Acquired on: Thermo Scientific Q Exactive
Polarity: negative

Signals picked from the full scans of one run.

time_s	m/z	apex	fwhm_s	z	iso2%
63	118.918	6.0e5	2	-	-
66	160.935	7.9e5	5	-	-
66	158.939	4.8e5	6	-	-
67	116.929	1.3e6	8	-	-
67	91.022	1.6e6	2	-	-
68	241.056	2.2e6	7	-	-
68	489.277	1.5e6	4	1	5
68	225.062	7.1e5	6	-	-
68	723.594	6.4e5	6	1	-
68	388.156	5.8e5	8	1	-
68	150.009	3.9e5	7	-	-
68	417.322	9.7e7	7	1	3
68	165.041	1.9e7	7	1	8
68	313.078	1.3e7	7	1	12
68	473.282	7.3e6	4	1	5
68	149.009	4.0e6	6	1	-
68	695.312	3.4e6	6	1	8
68	166.040	2.3e6	6	1	-
68	240.063	1.3e6	8	-	-
68	389.540	1.2e6	6	-	-
68	698.286	1.1e6	4	1	8
68	429.195	9.3e5	3	1	-
68	420.296	8.2e5	5	1	-
68	224.032	6.0e5	8	-	-
68	417.052	5.7e5	6	-	-
68	521.082	5.3e5	5	1	24
68	387.097	5.1e5	6	-	-
68	445.353	4.2e5	5	-	-
68	343.170	4.0e5	8	-	-
68	457.226	4.0e5	3	-	-
68	607.094	3.6e5	5	-	-
68	484.305	3.6e5	4	1	-
69	695.563	3.8e6	5	1	12
69	314.078	2.5e6	7	1	11
69	393.278	2.4e6	6	1	32
69	421.226	2.1e6	3	1	-
69	447.064	1.8e6	6	1	20
69	437.240	9.0e5	12	1	-
69	694.567	8.8e5	6	-	-
69	417.047	7.0e5	7	1	-
69	433.066	6.4e5	6	1	20
69	417.598	6.3e5	4	1	-
69	146.966	5.5e5	3	-	-
69	461.348	4.9e5	6	1	-
69	415.306	4.3e5	6	1	-
70	240.059	3.3e6	8	1	8
70	666.536	1.8e6	5	-	-
70	339.200	1.7e6	5	1	-
70	389.536	1.6e6	5	1	-
70	371.066	9.0e5	6	-	-
70	392.265	5.1e5	6	-	-
70	672.138	3.8e5	3	-	-
70	389.291	2.1e8	6	1	3
70	239.060	2.1e7	8	-	-
70	223.028	1.2e7	8	-	-
70	667.532	7.6e6	5	1	9
70	365.246	4.1e6	6	1	34
70	325.184	3.6e6	5	1	5
70	91.022	2.3e6	5	-	-
70	265.148	2.0e6	5	1	-
70	433.317	1.7e6	6	1	-
70	375.275	1.2e6	6	1	-
70	225.025	1.2e6	8	-	-
70	389.048	1.1e6	6	1	-
70	93.001	8.5e5	7	-	-
70	491.359	8.1e5	5	1	-
70	299.044	4.4e5	7	-	-
70	427.287	4.1e5	6	1	-
71	311.169	4.6e6	5	1	4
71	224.028	2.0e6	8	-	-
71	389.043	1.5e6	6	1	-
71	431.301	1.1e6	6	1	-
71	359.048	1.0e6	6	1	13
71	864.575	5.0e5	4	1	-
71	390.046	3.6e5	5	-	-
71	374.245	4.6e6	8	1	2
71	434.266	4.2e6	7	1	-
71	473.218	2.9e6	6	1	6
71	373.045	2.7e6	7	1	20
71	463.327	2.5e6	5	1	-
71	840.575	1.9e6	5	1	11
71	297.153	1.8e6	5	1	-
71	403.270	1.2e6	5	1	-
71	361.260	1.1e6	5	1	-
71	403.306	1.1e6	6	-	-
71	305.215	9.5e5	5	1	-
71	816.576	7.0e5	4	1	-
71	392.298	6.2e5	6	-	-
71	361.187	5.9e5	8	-	-
71	417.593	5.8e5	6	-	-
72	291.200	3.6e6	3	1	4
72	297.047	2.7e6	7	1	-
72	233.155	4.8e5	8	-	-
72	277.184	7.2e6	3	1	5
72	613.541	5.2e6	3	1	9
72	327.233	3.6e6	3	1	-
72	641.572	1.6e6	3	1	-
72	315.137	1.3e6	3	1	-
72	329.249	1.2e6	3	1	-
72	365.267	1.0e6	3	-	-
